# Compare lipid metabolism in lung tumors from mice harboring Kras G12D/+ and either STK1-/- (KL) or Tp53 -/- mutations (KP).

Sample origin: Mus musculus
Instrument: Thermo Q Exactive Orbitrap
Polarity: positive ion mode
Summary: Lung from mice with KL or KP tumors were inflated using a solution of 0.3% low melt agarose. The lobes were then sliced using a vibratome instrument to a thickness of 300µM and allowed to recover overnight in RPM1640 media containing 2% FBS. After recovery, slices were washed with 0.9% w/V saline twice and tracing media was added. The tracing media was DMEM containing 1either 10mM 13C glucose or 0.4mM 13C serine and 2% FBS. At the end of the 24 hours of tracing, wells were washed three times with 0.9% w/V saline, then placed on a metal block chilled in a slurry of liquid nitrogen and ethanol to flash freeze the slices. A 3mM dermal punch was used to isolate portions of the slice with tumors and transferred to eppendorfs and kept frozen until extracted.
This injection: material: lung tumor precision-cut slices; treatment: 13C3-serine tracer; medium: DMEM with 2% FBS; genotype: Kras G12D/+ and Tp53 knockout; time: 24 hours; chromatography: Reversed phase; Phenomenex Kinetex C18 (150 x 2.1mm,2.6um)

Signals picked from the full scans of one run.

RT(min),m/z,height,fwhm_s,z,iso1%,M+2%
10.56,623.385,1.3e6,5,-,-,-
10.56,827.522,9.5e5,9,1,60,-
10.58,769.500,2.2e6,6,1,43,-
10.58,680.522,1.8e6,5,1,44,11
10.58,566.454,1.1e6,6,1,40,-
10.58,663.676,1.0e6,4,1,45,-
10.59,786.527,3.5e6,5,1,43,-
10.59,647.503,3.3e6,10,1,47,10
10.59,759.495,3.3e6,5,1,53,12
10.60,720.517,4.0e6,5,1,38,6
10.60,837.546,2.3e6,5,-,-,-
10.60,843.515,1.9e6,7,1,62,-
10.60,561.487,1.2e6,5,1,37,-
10.60,669.637,1.2e6,35,-,-,-
10.60,831.498,1.1e6,6,-,-,-
10.60,1203.334,9.1e5,19,-,-,-
10.60,809.517,5.6e6,6,1,47,13
10.60,795.516,5.4e6,6,1,49,10
10.60,817.499,2.0e6,5,1,53,-
10.60,819.517,1.5e6,5,1,48,-
10.61,826.543,4.4e6,7,1,47,14
10.61,747.516,2.5e6,5,1,43,-
10.61,661.527,6.3e5,5,1,32,-
10.62,711.495,2.5e6,5,1,33,-
10.62,729.506,2.3e6,5,1,44,11
10.62,764.544,9.3e5,5,1,50,-
10.63,793.498,2.9e6,4,1,48,-
10.64,700.490,6.0e6,6,1,44,6
10.64,886.760,6.6e5,23,1,74,-
10.65,926.574,1.7e6,6,1,56,-
10.67,743.482,4.9e6,4,1,45,6
10.67,1463.976,1.1e6,4,1,78,49
10.67,1492.010,9.2e5,5,1,98,-
10.67,778.522,1.8e6,16,-,-,-
10.67,822.563,8.7e5,8,-,-,-
10.67,1621.053,7.1e5,3,1,85,-
10.67,840.564,7.1e5,10,1,45,-
10.67,780.550,6.4e5,7,1,50,-
10.68,854.538,4.4e6,7,1,50,15
10.68,945.772,1.1e6,32,-,-,-
10.68,850.250,7.1e5,3,1,61,44
10.69,608.464,7.1e6,6,1,36,8
10.69,664.490,5.9e6,6,1,34,11
10.69,1441.994,3.9e6,4,1,111,47
10.69,905.513,3.2e6,7,1,52,21
10.69,1604.025,2.4e6,5,1,114,61
10.69,1766.058,2.0e6,4,1,113,71
10.69,823.566,7.6e5,3,-,-,-
10.69,1396.984,6.6e5,4,1,90,-
10.69,789.679,6.5e5,19,-,-,-
10.70,838.559,6.3e6,10,1,52,-
10.70,821.532,4.7e6,6,1,51,13
10.70,785.510,4.1e6,5,1,50,-
10.70,1430.836,1.2e6,7,1,89,45
10.70,715.921,9.0e5,4,2,59,-
10.70,782.569,7.8e5,15,1,54,-
10.70,912.837,6.7e5,11,-,-,-
10.70,1783.084,6.2e5,4,1,126,69
10.71,776.543,7.8e5,5,-,-,-
10.72,750.506,3.8e6,5,1,49,-
10.72,952.832,3.2e6,46,-,-,-
10.72,555.292,1.7e6,7,1,30,-
10.72,974.816,1.5e6,25,-,-,-
10.72,1556.026,1.5e6,4,1,91,45
10.72,587.503,9.3e5,6,-,-,-
10.73,746.532,5.7e6,5,1,44,-
10.73,857.514,2.6e6,8,1,58,-
10.73,794.722,2.5e6,38,-,-,-
10.73,626.511,2.3e6,6,1,14,-
10.73,994.785,1.1e6,16,-,-,-
10.73,569.218,1.1e6,5,-,-,-
10.73,696.665,1.1e6,22,-,-,-
10.73,1759.085,1.0e6,5,1,121,59
10.73,934.861,1.0e6,25,-,-,-
10.74,874.785,5.8e6,37,-,-,-
10.74,755.521,3.5e6,5,1,51,-
10.74,779.522,3.1e6,7,1,28,-
10.74,880.774,2.0e6,36,-,-,-
10.74,944.769,1.7e6,23,-,-,-
10.74,814.559,1.5e6,4,-,-,-
10.74,1735.085,1.5e6,5,1,93,65
10.74,1580.026,1.4e6,5,1,97,-
10.74,797.533,1.4e6,4,1,50,-
10.74,932.854,1.0e6,13,-,-,-
10.74,770.532,1.0e6,8,1,59,-
10.74,749.542,9.9e5,5,-,-,-
10.74,829.538,8.2e5,13,-,-,-
10.74,1718.058,5.8e6,5,1,94,56
10.74,1694.058,5.7e6,4,1,86,45
10.74,737.510,3.8e6,6,-,-,-
10.74,1742.058,3.1e6,5,1,125,62
10.74,723.661,2.7e6,2,1,52,-
10.74,1670.058,2.5e6,5,1,90,43
10.74,774.563,2.3e6,13,1,50,-
10.74,734.569,2.3e6,12,-,-,-
10.74,688.490,1.6e6,6,1,57,-
10.74,931.794,1.5e6,25,1,32,-
10.74,1711.085,1.4e6,5,1,97,51
10.74,706.537,1.4e6,12,-,-,-
10.74,788.675,1.2e6,26,-,-,-
10.74,791.562,1.1e6,6,-,-,-
10.74,975.819,9.3e5,28,1,37,-
10.74,758.569,8.7e5,7,-,-,-
10.74,848.770,8.5e5,5,-,-,-
10.74,899.788,7.2e5,23,-,-,-
10.74,760.585,6.5e5,21,-,-,-
10.75,634.480,5.3e6,6,1,37,-
10.75,773.532,3.1e6,5,1,43,-
10.75,885.809,1.9e6,43,-,-,-
10.75,603.292,8.1e5,5,-,-,-
10.75,770.613,8.0e5,16,-,-,-
10.76,881.514,3.6e6,6,1,48,-
10.76,838.541,1.7e6,6,1,16,-
10.76,795.726,1.5e6,34,1,31,-
10.76,888.575,1.4e6,5,1,69,-
10.76,909.809,6.6e5,18,-,-,-
10.77,875.788,4.0e6,36,1,33,-
10.77,1184.770,2.5e6,6,1,56,26
10.77,930.790,2.1e6,34,-,-,-
10.77,657.234,1.9e6,5,-,-,-
10.77,933.858,1.6e6,47,-,-,-
10.77,734.496,1.5e6,9,-,-,-
10.77,804.539,1.4e6,9,-,-,-
10.77,735.499,1.4e6,9,1,35,-
10.77,767.595,1.3e6,7,1,42,-
10.77,881.778,1.2e6,35,-,-,-
10.77,800.579,1.1e6,10,1,50,-
10.77,664.602,8.4e5,21,1,50,-
10.77,893.674,8.1e5,5,-,-,-
10.77,871.548,7.9e5,5,1,59,-
10.77,959.523,7.8e5,5,2,105,-
10.77,936.776,7.6e5,14,-,-,-
10.77,995.788,7.3e5,22,1,49,-
10.77,864.574,6.4e5,9,-,-,-
10.78,953.835,2.2e6,28,-,-,-
10.78,665.432,1.9e6,4,1,40,-
10.78,931.851,1.8e6,61,-,-,-
10.79,726.526,1.0e6,3,1,51,-
10.80,647.422,5.0e6,6,1,45,10
10.80,579.508,2.7e6,7,1,42,13
10.80,687.543,1.1e6,6,1,48,-
10.80,1654.042,1.1e6,4,1,102,-
10.80,682.459,9.1e5,5,-,-,-
10.80,1243.751,8.7e5,10,1,70,-
10.80,709.501,7.2e5,5,-,-,-
10.81,537.487,4.4e6,5,1,29,-
10.81,909.548,3.3e6,6,1,60,-
10.81,817.498,2.3e6,4,1,47,-
10.81,1630.042,1.6e6,6,1,108,-
10.81,1590.025,9.6e5,3,1,80,44
10.81,1568.032,8.0e5,4,1,58,-
10.81,1468.010,6.5e5,4,-,-,-
10.81,809.515,3.3e6,14,-,-,-
10.81,1606.042,2.3e6,4,1,105,-
10.81,1545.036,8.4e5,6,-,-,-
10.82,926.574,5.8e6,6,1,54,-
10.82,1542.026,5.7e6,4,1,95,47
10.82,828.564,1.5e6,5,1,60,-
10.82,1582.042,1.4e6,6,1,134,73
10.82,809.542,1.0e6,5,1,44,-
10.82,1473.016,7.7e5,4,1,57,-
10.82,958.821,7.4e5,25,-,-,-
10.82,1564.007,7.0e5,6,1,89,-
10.82,965.695,6.3e5,4,1,53,-
10.83,808.512,3.5e6,13,-,-,-
10.83,1566.024,1.6e6,4,1,63,-
10.83,1449.016,1.4e6,5,1,93,47
10.83,1559.053,1.2e6,6,1,81,55
10.83,806.565,1.2e6,6,1,55,-
10.83,687.495,1.1e6,7,1,47,-
10.83,776.748,1.0e6,12,-,-,-
10.83,954.839,8.5e5,39,-,-,-
10.84,769.498,5.6e6,8,1,49,-
10.84,811.522,4.4e6,9,-,-,-
10.84,1511.054,2.9e6,4,1,99,44
10.84,1535.054,1.5e6,4,1,85,52
10.84,729.506,1.4e6,4,1,43,-
10.84,845.591,1.2e6,6,1,51,-
10.84,785.473,1.0e6,7,1,44,-
10.84,856.774,6.9e5,34,-,-,-
10.84,792.516,6.5e5,5,-,-,-
10.85,1608.055,2.4e6,7,1,84,-
10.85,793.498,2.0e6,7,1,43,-
10.85,1516.008,1.6e6,6,1,81,-
10.85,1649.082,9.9e5,5,1,83,-
10.85,1625.082,6.2e5,5,1,68,-
10.86,538.482,4.1e6,6,1,40,-
10.86,1632.057,3.5e6,6,1,101,51
10.86,1656.055,1.4e6,6,1,91,46
10.86,798.564,1.3e6,10,-,-,-
10.86,1540.007,9.5e5,4,1,82,-
10.86,1527.048,9.2e5,4,1,76,-
10.88,784.512,6.2e6,12,-,-,-
10.88,785.542,2.2e6,4,1,36,11
10.88,1354.974,1.5e6,4,1,86,32
10.88,1610.064,1.1e6,5,-,-,-
10.88,768.517,9.5e5,6,1,52,-
10.88,776.579,8.6e5,5,1,49,-
10.88,1770.089,7.6e5,3,1,101,-
10.88,1746.086,7.1e5,9,1,86,50
